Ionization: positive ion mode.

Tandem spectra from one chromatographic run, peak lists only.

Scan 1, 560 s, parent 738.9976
105.070 6
115.072 6
117.094 7
123.120 5
131.106 5
159.126 6
309.277 8
558.398 6
576.497 7
658.436 7
683.781 7
725.023 6
734.988 8
735.469 10
735.563 8
736.237 5
736.474 6
736.509 8
736.986 7
737.144 6
737.494 100
739.000 13

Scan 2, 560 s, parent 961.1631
133.084 8
315.292 6
490.810 7
674.479 9
702.455 12
708.007 6
847.102 7
863.585 8
874.094 8
875.068 7
876.089 11
880.043 6
900.622 7
939.859 8
956.046 7
957.129 8
957.985 8
958.339 16
958.679 11
959.187 9
959.657 11
961.162 100

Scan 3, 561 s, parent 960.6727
155.072 7
302.707 7
331.202 13
347.169 7
617.132 7
715.483 9
748.015 10
783.351 8
839.829 7
845.548 7
869.866 7
880.900 8
904.237 8
927.956 7
956.224 10
956.634 7
957.679 13
957.984 7
958.174 8
958.593 12
958.670 29
960.664 100

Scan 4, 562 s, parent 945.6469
80.946 9
117.091 21
175.134 23
186.125 13
199.135 8
360.223 9
510.727 9
531.394 9
802.210 9
859.082 15
868.059 9
868.107 11
885.945 11
889.922 10
909.611 9
911.632 9
922.651 16
941.741 15
943.086 9
943.169 11
943.631 9
945.644 100

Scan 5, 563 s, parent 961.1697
89.059 7
117.090 10
137.064 7
302.203 7
315.100 9
322.049 8
576.848 8
781.479 7
792.428 7
849.999 9
876.837 7
901.290 7
943.485 7
953.518 9
957.666 7
958.195 8
958.332 23
958.675 13
958.982 8
959.605 9
959.661 19
961.162 100

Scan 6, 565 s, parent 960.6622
200.126 8
343.135 7
601.251 9
875.575 8
877.942 7
879.794 7
880.602 7
954.610 9
956.120 11
956.627 18
956.688 12
957.090 7
957.633 11
957.678 8
957.725 8
957.986 11
958.179 9
958.322 13
958.683 17
959.014 12
959.140 15
960.662 100

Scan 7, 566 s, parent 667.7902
79.065 7
87.047 7
101.098 14
147.102 7
149.125 7
210.090 9
234.177 7
249.116 8
311.297 10
370.731 7
438.306 7
496.278 10
510.829 9
583.391 7
643.063 12
657.388 9
664.450 8
665.333 9
665.442 18
665.539 11
666.205 13
667.790 100

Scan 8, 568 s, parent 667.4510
80.023 8
99.080 8
115.078 12
157.122 8
163.038 8
175.135 21
211.093 8
251.038 8
309.277 9
312.206 10
325.217 13
339.141 10
391.153 9
436.256 8
493.665 12
630.609 10
639.413 8
658.667 9
664.424 12
665.435 20
665.939 17
667.452 100

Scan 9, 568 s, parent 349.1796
167.060 5
223.014 4
236.061 3
271.111 4
283.087 3
284.227 3
303.146 6
313.368 3
329.254 4
347.168 6
349.183 100

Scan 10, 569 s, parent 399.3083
131.082 4
198.053 8
202.992 4
203.177 5
315.094 6
329.201 5
333.215 5
333.950 5
339.288 6
352.405 6
353.398 4
357.202 4
358.013 9
367.991 12
369.004 7
375.955 4
393.932 5
397.295 5
397.320 6
397.425 4
397.719 6
399.308 100

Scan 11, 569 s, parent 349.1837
211.113 5
229.197 6
233.047 3
321.268 3
333.203 4
347.157 3
349.184 100

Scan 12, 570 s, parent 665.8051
81.031 96
137.108 41
175.131 71
195.156 69
233.183 100
247.154 44
274.189 56
305.882 43
383.922 47
387.236 70
421.949 41
426.277 41
435.277 44
439.209 59
460.306 46
467.330 43
554.371 41
627.339 73
641.931 50
652.018 43
663.363 43
663.484 67

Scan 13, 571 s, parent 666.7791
81.031 27
181.084 19
215.147 24
299.149 20
330.728 27
332.221 19
383.138 19
389.774 19
393.756 20
439.208 29
492.655 19
501.176 29
555.372 19
622.989 30
626.739 19
647.645 19
661.878 20
663.452 31
663.686 25
663.787 21
664.444 29
666.784 100

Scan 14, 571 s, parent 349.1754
264.110 56
332.270 67
333.298 69
347.096 61
347.168 100

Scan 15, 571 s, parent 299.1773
126.967 55
155.179 75
163.147 70
185.887 43
255.167 45
269.071 100
278.037 43
284.057 58
297.132 45

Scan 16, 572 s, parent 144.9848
76.933 4
114.955 7
121.966 100
122.969 5
131.959 20
144.982 40

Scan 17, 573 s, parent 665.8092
99.082 77
117.090 62
186.136 75
218.104 49
228.144 64
247.829 72
253.839 85
255.272 56
267.172 85
327.082 75
406.937 54
445.289 74
467.305 74
494.987 59
513.332 49
607.387 52
612.907 54
620.105 54
622.977 52
633.558 52
663.463 100
663.970 57

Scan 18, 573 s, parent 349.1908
96.042 62
117.963 68
131.071 65
141.985 56
173.128 56
180.870 47
209.081 59
249.114 100
274.149 68
284.008 97
287.160 65
289.142 62
335.227 62
336.143 62
347.177 56
347.246 62
347.328 53

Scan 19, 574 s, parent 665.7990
166.104 41
176.798 42
194.121 36
197.121 46
213.107 31
215.145 100
247.829 31
278.206 33
279.150 39
299.225 34
318.064 31
344.903 72
401.295 37
496.298 33
496.333 39
528.361 37
555.385 36
565.282 34
571.890 42
575.389 64
619.536 40
663.459 73

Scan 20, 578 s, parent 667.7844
83.086 5
108.085 7
186.125 9
222.981 4
235.167 4
244.166 7
331.706 4
344.235 4
389.251 4
446.393 5
479.669 5
524.828 5
590.295 5
612.923 5
660.133 5
664.443 5
665.353 5
665.448 12
665.557 4
665.960 5
666.204 4
667.788 100

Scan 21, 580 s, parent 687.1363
87.045 21
157.109 11
166.127 12
175.131 11
186.121 18
233.175 16
264.171 13
269.214 11
352.248 12
380.265 12
400.757 11
447.313 10
476.848 11
487.319 18
563.373 13
667.450 13
677.352 11
683.464 14
684.959 16
685.323 16
685.436 71
687.129 100

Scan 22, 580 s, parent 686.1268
84.053 22
99.083 16
108.088 19
195.816 19
228.263 16
248.160 19
286.187 16
340.232 16
387.246 25
403.238 17
410.271 19
421.149 16
455.265 18
486.835 17
550.935 25
575.378 18
590.778 18
604.397 18
683.485 20
683.585 17
684.474 28
686.132 100

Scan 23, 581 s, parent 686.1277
99.080 29
195.067 29
267.181 23
277.943 20
282.062 23
291.228 25
302.208 21
311.202 22
313.195 28
330.210 28
351.195 31
369.172 22
435.283 22
612.907 26
662.470 25
663.008 24
673.184 21
683.467 66
683.949 29
684.021 29
684.455 37
686.136 100

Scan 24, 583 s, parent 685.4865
81.031 85
125.132 58
157.110 58
227.818 71
244.167 65
255.118 60
267.165 58
293.193 60
416.274 100
452.213 73
487.333 67
489.144 63
521.925 62
551.386 63
563.375 69
570.577 69
663.102 71
669.443 67
679.708 71
681.957 87
682.482 69
683.492 69

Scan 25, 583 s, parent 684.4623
109.103 22
156.095 22
166.129 22
204.997 22
206.137 22
272.195 22
287.199 23
291.156 25
322.225 27
375.022 22
387.044 22
437.272 26
532.678 23
609.889 34
612.409 25
621.430 24
646.709 29
680.715 38
680.963 38
681.497 23
681.786 26
684.460 100

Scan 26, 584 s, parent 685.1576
101.095 100
191.017 71
258.164 81
273.695 62
286.861 62
303.237 67
330.834 67
432.127 67
439.245 69
458.302 58
505.343 73
566.406 58
641.893 77
675.351 67
678.449 62
681.138 83
681.193 67
681.422 65
681.783 73
682.167 60
682.531 62
682.962 75

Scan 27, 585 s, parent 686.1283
81.031 23
157.121 23
186.124 18
215.143 62
233.175 27
248.151 22
325.209 18
351.182 22
412.260 20
416.263 18
473.331 24
495.916 21
497.334 20
506.312 23
612.415 29
642.441 25
648.447 28
669.128 24
683.476 21
683.561 18
684.457 100
686.128 36

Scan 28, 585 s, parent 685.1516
115.075 38
117.093 100
123.043 38
124.043 40
159.141 85
173.085 46
186.128 60
230.114 47
332.221 45
431.676 49
554.380 38
603.100 41
615.815 47
647.418 40
658.401 42
658.473 59
675.288 50
681.499 54
681.780 42
681.961 76
682.489 44
683.423 44

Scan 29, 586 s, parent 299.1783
80.948 100
90.978 53
125.089 53
155.103 51
193.012 47
211.105 53
233.113 51
240.183 73
253.185 33
284.060 33
284.265 45

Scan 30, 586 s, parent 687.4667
117.091 4
175.131 6
228.815 5
303.174 4
305.872 4
311.851 4
325.230 5
350.711 4
382.241 5
447.288 4
467.296 7
563.373 4
638.595 4
672.461 4
683.977 7
684.459 12
684.966 18
685.149 4
685.220 5
685.452 13
685.956 5
687.471 100

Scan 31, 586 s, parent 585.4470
87.044 3
89.023 4
121.055 3
173.111 6
184.885 3
200.001 3
209.075 4
239.125 4
248.889 5
263.128 4
264.160 4
272.968 4
275.269 3
343.293 6
354.982 4
517.029 4
558.013 6
563.531 3
582.914 5
583.251 5
583.430 6
585.449 100

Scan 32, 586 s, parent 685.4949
87.044 55
118.095 52
171.925 53
318.968 56
321.326 56
344.906 55
364.253 50
380.252 58
519.766 61
525.390 50
582.386 56
591.328 50
612.908 84
622.937 55
670.478 52
670.853 65
679.460 56
681.715 89
681.991 61
682.115 68
683.246 100
683.531 60

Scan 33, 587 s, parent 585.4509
89.058 2
123.042 3
135.004 2
173.078 2
175.073 2
176.082 2
184.886 2
217.107 3
228.134 2
295.150 2
301.132 2
339.233 2
346.052 3
365.155 2
376.246 2
403.061 2
411.373 3
417.246 3
529.384 3
559.032 2
583.503 2
585.449 100

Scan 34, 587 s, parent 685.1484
111.039 40
233.168 32
247.830 35
248.170 49
267.174 35
301.711 43
302.211 47
311.201 32
331.243 41
351.739 33
372.171 32
396.927 34
398.770 37
415.937 39
422.803 48
446.279 32
605.379 37
626.942 41
681.477 100
681.975 32
682.993 32
683.470 39

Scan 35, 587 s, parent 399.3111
115.963 6
149.987 6
165.053 7
173.077 7
184.894 8
190.898 6
204.031 8
209.119 6
217.100 7
228.084 10
231.114 7
239.094 8
261.132 8
267.122 7
293.175 8
331.951 8
364.384 7
378.008 11
397.154 10
397.219 7
397.248 8
399.308 100

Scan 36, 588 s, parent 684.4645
81.030 61
101.096 38
117.093 100
175.139 67
186.133 48
243.212 39
260.180 44
267.180 52
364.924 56
554.300 38
554.377 40
618.384 39
655.821 44
678.406 40
680.988 63
681.224 68
681.451 59
681.512 40
681.705 59
682.018 48
682.460 52
684.462 63

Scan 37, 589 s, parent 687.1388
99.084 4
132.986 3
186.121 3
195.807 3
233.149 3
247.051 3
247.824 5
248.163 8
300.990 3
305.874 6
383.268 3
437.793 3
447.286 4
449.065 3
487.318 6
634.840 3
683.450 4
684.470 12
684.963 4
685.435 10
685.484 4
687.137 100

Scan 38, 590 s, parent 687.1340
87.043 4
117.090 4
137.108 3
190.901 4
247.832 6
267.174 5
273.196 3
305.880 3
325.233 3
438.290 4
438.787 3
554.393 3
561.357 3
618.251 3
683.943 5
684.208 3
684.463 14
684.795 3
684.957 9
685.440 10
685.518 5
687.137 100

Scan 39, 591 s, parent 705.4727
99.080 28
164.895 18
190.903 22
302.717 20
325.236 20
363.912 24
419.786 20
454.306 19
576.364 34
581.336 19
632.010 27
665.398 22
686.805 26
690.985 25
701.961 25
702.432 20
702.824 24
702.973 43
703.222 29
703.509 40
703.959 27
705.474 100

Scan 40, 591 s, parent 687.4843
117.089 65
132.992 29
174.074 28
175.130 34
177.017 27
195.806 27
204.155 56
214.134 28
222.981 29
349.169 41
389.247 40
445.283 28
467.314 29
497.915 29
574.389 28
574.885 28
630.820 28
672.969 30
684.459 50
684.971 100
685.468 73
685.708 45

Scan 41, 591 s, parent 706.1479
99.083 11
111.121 7
130.092 7
149.024 8
243.166 9
357.034 10
359.210 8
371.256 7
409.108 8
446.333 9
516.366 9
552.708 9
612.931 7
687.121 7
698.822 10
698.972 8
701.814 7
702.975 22
703.221 7
703.471 14
703.857 8
706.150 100

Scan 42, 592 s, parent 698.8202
81.031 18
178.054 11
185.117 14
273.191 10
321.230 10
330.220 10
350.222 10
466.317 11
467.319 13
523.346 12
613.426 11
621.448 11
680.949 10
694.996 16
695.468 32
695.719 25
695.807 19
695.974 13
696.137 49
696.472 100
696.804 56
697.147 22

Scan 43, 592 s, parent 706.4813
81.039 9
117.087 10
175.130 9
206.138 8
233.176 14
235.159 7
249.923 8
306.227 7
313.216 8
363.919 8
385.370 8
447.293 9
474.311 8
496.335 10
583.401 9
634.424 9
703.223 9
703.514 16
704.359 10
704.517 12
704.981 9
706.483 100

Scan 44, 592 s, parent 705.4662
150.101 98
191.129 61
195.155 92
268.179 59
291.230 94
333.740 63
378.269 59
400.278 71
424.034 67
435.948 69
438.775 63
463.458 71
473.977 59
493.999 76
496.944 57
505.301 59
554.374 100
623.745 61
657.163 59
699.456 65
702.469 67
703.523 84

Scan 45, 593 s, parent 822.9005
80.947 25
87.079 20
126.066 21
173.019 20
211.089 21
351.232 53
513.675 22
536.974 32
677.442 27
787.042 23
795.526 33
818.534 21
818.883 21
819.136 29
819.532 38
819.608 100
820.104 89
820.592 89
820.894 25
821.121 33
821.228 22
822.901 98

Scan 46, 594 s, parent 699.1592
117.091 21
192.901 12
266.752 11
285.034 11
285.847 11
312.191 11
350.242 12
387.238 12
388.261 11
435.288 11
681.470 13
691.646 12
695.482 13
695.718 30
695.814 15
696.135 100
696.216 12
696.468 79
696.803 98
696.987 16
697.127 29
697.459 38

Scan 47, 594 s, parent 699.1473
175.136 21
247.840 17
254.163 12
266.834 11
286.182 12
308.202 12
317.889 11
470.990 11
493.988 15
515.347 15
550.385 15
554.901 11
623.756 11
695.468 32
695.513 27
695.582 17
695.714 22
695.986 28
696.137 100
696.472 98
696.807 88
697.138 42

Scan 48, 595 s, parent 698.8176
81.030 11
117.091 10
176.792 10
185.125 10
191.138 10
244.168 12
267.176 16
325.222 10
429.284 10
438.787 10
496.325 17
640.934 11
669.954 12
694.984 12
695.245 14
695.470 35
695.726 11
695.970 20
696.132 76
696.466 100
696.800 61
697.136 21

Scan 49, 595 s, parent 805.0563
157.125 38
255.127 28
289.162 31
309.281 100
336.726 32
346.242 30
365.246 39
512.687 38
696.412 27
711.135 33
716.983 37
750.745 27
763.867 29
774.932 30
801.045 39
801.519 47
801.622 33
802.061 38
802.858 42
803.198 35
803.494 58
803.551 58

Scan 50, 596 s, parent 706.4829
117.091 7
132.991 5
137.109 6
196.141 5
267.185 5
279.233 5
293.192 11
305.130 5
322.220 7
467.310 5
589.427 5
642.614 5
679.473 5
687.150 6
703.472 5
703.497 6
704.016 6
704.499 9
704.611 5
704.827 7
706.482 100

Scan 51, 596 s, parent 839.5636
137.106 11
166.131 10
254.194 14
293.202 11
309.275 12
334.003 10
380.756 12
456.287 11
461.021 12
505.462 10
662.458 10
686.462 12
694.514 10
706.493 11
728.508 13
752.174 12
795.537 10
836.913 14
837.242 14
837.527 22
837.578 44
839.560 100

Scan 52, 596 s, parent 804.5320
210.919 16
283.257 15
285.328 14
309.126 14
309.276 34
364.235 16
393.118 13
527.311 16
546.160 13
667.792 14
725.498 11
747.122 12
767.919 12
800.534 11
800.769 20
800.834 14
801.073 11
801.587 11
802.213 13
802.642 14
802.847 16
804.527 100

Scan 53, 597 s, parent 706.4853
79.056 3
99.084 4
215.141 3
267.177 6
305.865 6
322.209 3
389.260 4
408.727 3
467.310 4
505.339 3
526.863 3
532.692 4
581.399 4
633.897 3
641.937 7
703.140 4
703.457 5
703.506 3
703.974 3
704.482 12
704.833 13
706.479 100

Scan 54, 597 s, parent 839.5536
115.071 5
173.083 7
179.184 7
193.113 6
265.100 5
286.193 6
302.708 6
324.863 5
461.305 6
517.351 5
662.452 9
737.503 12
796.581 9
836.054 6
836.909 6
836.937 7
837.069 11
837.243 14
837.570 15
837.892 12
838.042 11
839.561 100

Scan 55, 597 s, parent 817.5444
136.117 8
157.121 8
159.136 8
166.090 7
201.108 9
244.173 9
309.283 10
331.759 10
335.184 9
409.267 14
439.180 7
673.458 8
738.973 16
746.543 8
748.151 10
782.522 10
783.029 8
813.549 10
814.624 11
814.733 9
815.566 9
817.548 100

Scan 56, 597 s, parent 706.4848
175.137 3
248.167 4
267.168 4
273.175 3
331.212 4
369.211 3
387.233 4
403.279 3
409.267 6
409.767 4
486.018 3
496.332 4
496.837 4
583.870 5
703.478 8
703.730 4
703.981 8
704.431 3
704.487 8
704.833 5
706.480 100

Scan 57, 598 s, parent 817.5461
99.081 7
137.055 7
139.072 8
175.129 7
217.077 10
229.078 9
233.172 13
283.261 22
293.201 8
331.202 9
418.059 8
612.405 12
665.427 8
714.098 10
729.014 7
729.500 11
786.855 8
813.562 8
814.454 9
814.615 8
815.322 11
817.543 100

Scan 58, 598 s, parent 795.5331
137.106 6
166.129 7
283.264 10
310.285 11
406.291 8
445.278 6
525.352 7
526.841 7
627.188 9
629.437 8
729.573 9
783.859 7
791.490 9
791.543 7
791.612 7
792.030 21
792.230 9
792.511 7
793.055 45
793.537 24
793.584 11
795.528 100

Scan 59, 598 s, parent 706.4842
108.091 3
215.151 4
234.183 3
247.827 3
273.190 3
319.219 3
329.009 3
351.217 5
512.676 3
532.357 3
537.206 3
543.875 3
612.410 3
670.964 4
701.755 3
703.019 3
703.278 4
703.495 4
703.979 8
704.479 6
704.575 4
706.483 100

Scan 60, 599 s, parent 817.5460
166.131 11
233.170 8
244.155 8
307.707 8
309.274 15
316.701 9
365.992 8
513.006 11
563.374 10
649.089 8
701.529 10
722.592 9
731.221 9
738.490 14
780.296 12
782.516 10
789.007 8
804.241 9
806.560 12
814.026 10
815.074 12
817.544 100
